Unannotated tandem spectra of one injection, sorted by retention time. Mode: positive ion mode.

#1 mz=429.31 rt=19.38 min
359.07, 100
341.22, 20
358.34, 18

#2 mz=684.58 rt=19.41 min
429.34, 100
358.88, 49
355.26, 21
341.15, 10
667.00, 6
325.17, 5
269.10, 3

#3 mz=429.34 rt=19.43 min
359.02, 100
341.11, 20
358.31, 11

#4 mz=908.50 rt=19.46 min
371.25, 100
445.29, 98
355.22, 97
429.21, 89
358.85, 62
298.86, 45
325.16, 30
519.28, 27
341.13, 20
281.18, 16
503.38, 14
344.89, 9
521.01, 8
284.99, 8

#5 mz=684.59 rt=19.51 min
429.31, 100
359.07, 40
355.19, 20
341.11, 10
358.44, 6
666.94, 6
325.09, 5
269.02, 3

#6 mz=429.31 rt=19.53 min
358.96, 100
341.23, 22
358.31, 11

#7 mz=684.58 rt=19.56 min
429.31, 100
359.03, 41
355.17, 20
341.12, 11
325.12, 5
358.34, 5
667.02, 5

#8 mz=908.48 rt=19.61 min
445.27, 100
371.16, 94
355.27, 90
429.20, 81
358.95, 57
298.95, 41
325.17, 28
519.20, 22
503.30, 16
341.18, 16
281.16, 15
285.07, 8
415.27, 6
342.41, 6

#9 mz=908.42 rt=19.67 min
445.26, 100
355.19, 90
371.18, 84
429.20, 78
358.89, 61
299.08, 40
325.17, 35
519.26, 21
281.08, 19
341.21, 14
503.30, 12
728.24, 11
285.08, 7
342.77, 7

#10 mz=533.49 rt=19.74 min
461.45, 100
462.50, 29
460.59, 26
477.51, 25
476.55, 24
433.43, 15
505.53, 11
504.49, 10
488.51, 8
489.49, 7
478.60, 6
434.48, 4
474.54, 4

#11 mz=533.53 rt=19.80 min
461.45, 100
462.53, 29
477.50, 25
476.49, 25
460.42, 21
433.45, 15
504.48, 10
505.49, 9
489.60, 8
488.58, 6
478.51, 6
434.39, 5
474.47, 3

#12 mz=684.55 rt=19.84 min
429.23, 100
359.08, 37
355.25, 20
341.14, 9
358.46, 9
325.10, 6
666.93, 4

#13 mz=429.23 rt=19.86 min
359.06, 100
358.40, 23
341.15, 22

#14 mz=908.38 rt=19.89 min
445.25, 100
371.25, 96
429.23, 87
355.25, 83
358.91, 62
298.91, 43
325.16, 35
519.32, 23
341.20, 18
281.17, 18
503.32, 13
285.01, 11
345.06, 8
728.21, 7

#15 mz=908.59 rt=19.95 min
445.33, 100
355.18, 99
371.12, 98
429.24, 84
359.03, 56
298.89, 55
325.06, 38
519.25, 28
281.13, 20
341.14, 18
503.18, 18
358.42, 14
284.95, 10
342.89, 8

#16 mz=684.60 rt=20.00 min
429.24, 100
358.96, 38
355.26, 18
341.15, 9
358.34, 7
325.16, 4
269.09, 4

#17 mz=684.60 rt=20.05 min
429.25, 100
358.97, 39
355.26, 20
341.19, 10
358.33, 7
325.08, 5
269.01, 4

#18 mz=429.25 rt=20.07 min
359.09, 100
358.47, 30
341.14, 25
343.12, 4

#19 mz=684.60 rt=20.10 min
429.30, 100
358.93, 39
355.29, 18
341.19, 10
358.30, 5
325.08, 5

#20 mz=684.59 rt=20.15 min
429.23, 100
358.86, 49
355.30, 22
341.16, 9
325.16, 4
269.11, 3

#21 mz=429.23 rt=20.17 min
359.05, 100
341.16, 18
358.38, 16

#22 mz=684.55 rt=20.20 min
429.29, 100
358.86, 48
355.29, 21
341.16, 10
325.12, 5

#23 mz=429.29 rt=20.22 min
358.99, 100
341.16, 20
358.32, 14
343.16, 3

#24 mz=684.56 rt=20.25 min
429.24, 100
358.88, 47
355.26, 20
341.15, 9
325.17, 6
269.09, 3

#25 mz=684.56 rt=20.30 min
429.23, 100
359.08, 38
355.19, 22
358.45, 12
341.22, 10
325.16, 6

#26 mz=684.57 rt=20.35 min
429.23, 100
358.95, 43
355.26, 20
341.16, 10
325.18, 5

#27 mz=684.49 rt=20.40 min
429.29, 100
358.97, 41
355.16, 20
341.23, 11
358.35, 8
325.14, 5

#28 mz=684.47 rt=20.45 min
429.29, 100
358.85, 47
355.21, 21
341.22, 11
325.15, 5
269.09, 4

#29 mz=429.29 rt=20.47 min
359.09, 100
358.46, 31
341.25, 22
343.11, 3

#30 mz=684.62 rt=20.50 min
429.21, 100
358.89, 46
355.25, 17
341.15, 11
325.17, 5
268.99, 3

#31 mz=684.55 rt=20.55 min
429.20, 100
358.88, 49
355.21, 22
341.22, 11
325.09, 5
269.10, 3

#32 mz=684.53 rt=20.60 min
429.29, 100
358.85, 52
355.26, 20
341.13, 11
325.10, 5
269.10, 4

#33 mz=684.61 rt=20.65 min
429.25, 100
358.94, 46
355.19, 20
341.14, 9
325.12, 4
269.10, 3

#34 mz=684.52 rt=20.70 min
429.31, 100
358.94, 43
355.20, 18
341.14, 10
325.20, 6
269.10, 3

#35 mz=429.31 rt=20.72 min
359.04, 100
341.22, 22
358.40, 16

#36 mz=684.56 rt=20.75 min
429.26, 100
358.88, 45
355.28, 19
341.14, 10
325.16, 5
269.15, 3

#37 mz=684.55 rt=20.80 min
429.31, 100
358.97, 38
355.26, 20
341.12, 10
358.33, 9
325.16, 5
269.09, 3

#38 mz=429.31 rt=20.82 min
359.06, 100
341.24, 19
358.42, 16

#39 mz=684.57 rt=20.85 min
429.23, 100
358.96, 45
355.17, 21
341.18, 10
325.12, 5
269.09, 4

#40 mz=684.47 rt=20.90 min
429.21, 100
358.94, 40
355.27, 19
341.17, 11
358.33, 5
325.09, 4

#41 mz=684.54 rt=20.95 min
429.22, 100
359.05, 42
355.26, 19
341.13, 11
358.41, 8
325.09, 5
269.09, 3

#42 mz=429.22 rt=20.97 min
359.04, 100
341.23, 21
358.37, 15
343.13, 4

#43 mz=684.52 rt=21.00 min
429.23, 100
358.85, 46
355.19, 19
341.18, 10
325.10, 4
269.02, 3

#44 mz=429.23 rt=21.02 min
359.05, 100
341.17, 21
358.41, 19

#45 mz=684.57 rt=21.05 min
429.22, 100
358.93, 43
355.29, 21
341.23, 8
325.10, 5

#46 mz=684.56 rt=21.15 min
429.30, 100
358.95, 47
355.25, 20
341.12, 11
325.18, 5

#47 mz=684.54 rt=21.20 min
429.31, 100
358.89, 46
355.19, 20
341.20, 10
325.07, 5

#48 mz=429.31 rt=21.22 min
359.01, 100
341.22, 22
358.34, 15

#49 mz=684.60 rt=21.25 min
429.22, 100
358.86, 46
355.26, 22
341.13, 10
325.17, 5
285.13, 3

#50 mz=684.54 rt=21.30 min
429.29, 100
358.89, 47
355.25, 21
341.13, 10
325.15, 5

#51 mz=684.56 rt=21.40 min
429.27, 100
358.94, 45
355.27, 20
341.13, 10
325.16, 5
269.09, 4

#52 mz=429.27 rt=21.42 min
358.92, 100
341.22, 20
358.30, 14
343.06, 3

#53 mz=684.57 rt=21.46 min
429.25, 100
358.92, 45
355.26, 21
341.15, 10
325.13, 5
269.03, 4

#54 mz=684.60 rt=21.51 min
429.24, 100
358.94, 40
355.22, 20
341.15, 9
358.27, 5
325.12, 5
269.01, 3

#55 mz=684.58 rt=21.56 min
429.22, 100
359.00, 41
355.25, 20
341.14, 10
358.33, 5
325.16, 5

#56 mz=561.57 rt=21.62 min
533.54, 100
461.46, 94
534.58, 36
462.44, 27
517.54, 23
433.46, 16
460.72, 14
473.46, 10
518.55, 9
474.54, 8
515.55, 4
434.47, 3

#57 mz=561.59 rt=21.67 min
533.52, 100
461.46, 90
534.51, 34
462.48, 30
517.54, 20
460.63, 15
433.45, 14
518.52, 8
473.44, 8
474.46, 7
434.51, 4
515.52, 4
487.54, 3

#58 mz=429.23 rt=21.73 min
359.08, 100
358.47, 32
341.19, 24

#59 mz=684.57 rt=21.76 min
429.23, 100
359.08, 35
355.26, 20
341.16, 10
358.48, 9
325.18, 4
269.08, 3

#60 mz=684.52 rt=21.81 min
429.31, 100
358.95, 41
355.16, 21
341.24, 10
325.17, 6
358.31, 5
269.07, 4

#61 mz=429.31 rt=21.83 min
358.94, 100
341.23, 18
358.33, 12

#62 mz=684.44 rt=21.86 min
429.22, 100
359.07, 42
355.26, 19
341.16, 11
358.37, 7
325.07, 5
269.03, 4

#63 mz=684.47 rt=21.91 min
429.22, 100
358.89, 45
355.27, 21
341.12, 10
325.07, 5
269.04, 3

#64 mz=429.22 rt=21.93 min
358.93, 100
341.13, 21
358.30, 15

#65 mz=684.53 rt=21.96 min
429.23, 100
358.91, 46
355.18, 20
341.13, 9
325.08, 5
269.13, 3

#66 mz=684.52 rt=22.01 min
429.22, 100
358.96, 48
355.25, 16
341.16, 10
325.16, 5
269.12, 3

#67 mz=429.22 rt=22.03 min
359.05, 100
358.37, 22
341.23, 21
343.13, 3

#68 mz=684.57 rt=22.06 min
429.29, 100
358.93, 48
355.25, 20
341.13, 10
325.16, 6
269.02, 3

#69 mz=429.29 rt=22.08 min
359.10, 100
358.43, 28
341.22, 25

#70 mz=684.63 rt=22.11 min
429.22, 100
358.87, 48
355.19, 20
341.13, 10
325.09, 6
269.09, 3
342.93, 3

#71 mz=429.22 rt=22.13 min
359.06, 100
341.15, 21
358.36, 19
343.11, 3

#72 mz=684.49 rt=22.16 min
429.29, 100
359.04, 39
355.27, 20
341.12, 11
358.39, 8
325.14, 5
269.12, 3

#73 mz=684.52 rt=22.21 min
429.22, 100
358.94, 44
355.22, 21
341.20, 10
358.31, 6
325.09, 5
269.08, 4

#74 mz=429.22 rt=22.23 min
359.05, 100
341.24, 20
358.43, 15

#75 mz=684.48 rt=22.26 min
429.24, 100
359.05, 36
355.28, 20
358.44, 13
341.15, 9
325.12, 5

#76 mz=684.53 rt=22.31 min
429.23, 100
358.89, 47
355.22, 23
341.21, 10
325.12, 4

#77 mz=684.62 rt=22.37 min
429.28, 100
359.03, 40
355.21, 20
341.11, 11
358.41, 9
325.18, 5
269.11, 3

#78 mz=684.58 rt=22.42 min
429.24, 100
359.08, 39
355.26, 20
341.14, 11
358.47, 10
325.18, 5
269.08, 4

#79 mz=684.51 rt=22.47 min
429.31, 100
358.90, 46
355.20, 22
341.11, 9
325.16, 6

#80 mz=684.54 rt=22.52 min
429.22, 100
358.95, 41
355.23, 19
341.14, 9
325.13, 6
358.27, 5
269.11, 3

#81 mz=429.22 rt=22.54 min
358.99, 100
341.15, 21
358.34, 20

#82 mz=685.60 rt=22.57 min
430.25, 100
429.28, 63
358.93, 41
359.97, 34
356.25, 20
355.17, 17
341.15, 9
342.16, 9
667.03, 7
325.12, 5
326.15, 4
269.00, 3

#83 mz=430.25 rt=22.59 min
360.05, 100
359.14, 52
342.13, 20
341.19, 5
358.40, 5
344.07, 3

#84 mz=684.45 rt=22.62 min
429.23, 100
358.90, 49
355.31, 20
341.16, 11
325.16, 5

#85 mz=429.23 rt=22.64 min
359.03, 100
341.14, 21
358.30, 11

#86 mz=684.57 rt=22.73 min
429.31, 100
358.90, 46
355.24, 21
341.15, 9
325.07, 6
269.11, 4

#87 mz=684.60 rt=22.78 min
429.25, 100
358.90, 47
355.31, 21
341.16, 9
325.17, 6
269.04, 3

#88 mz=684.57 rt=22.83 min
429.32, 100
358.94, 47
355.26, 18
341.19, 9
325.11, 5
269.09, 3

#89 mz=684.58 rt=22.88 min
429.24, 100
358.90, 47
355.29, 20
341.14, 11
325.18, 5

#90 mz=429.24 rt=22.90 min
358.98, 100
341.17, 20
358.34, 17
343.10, 3

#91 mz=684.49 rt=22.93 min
429.24, 100
358.90, 49
355.28, 19
341.19, 11
325.10, 5

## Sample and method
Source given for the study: Cudrania tricuspidata
Study: Cudrania Other Instrument
Tags: Cudrania
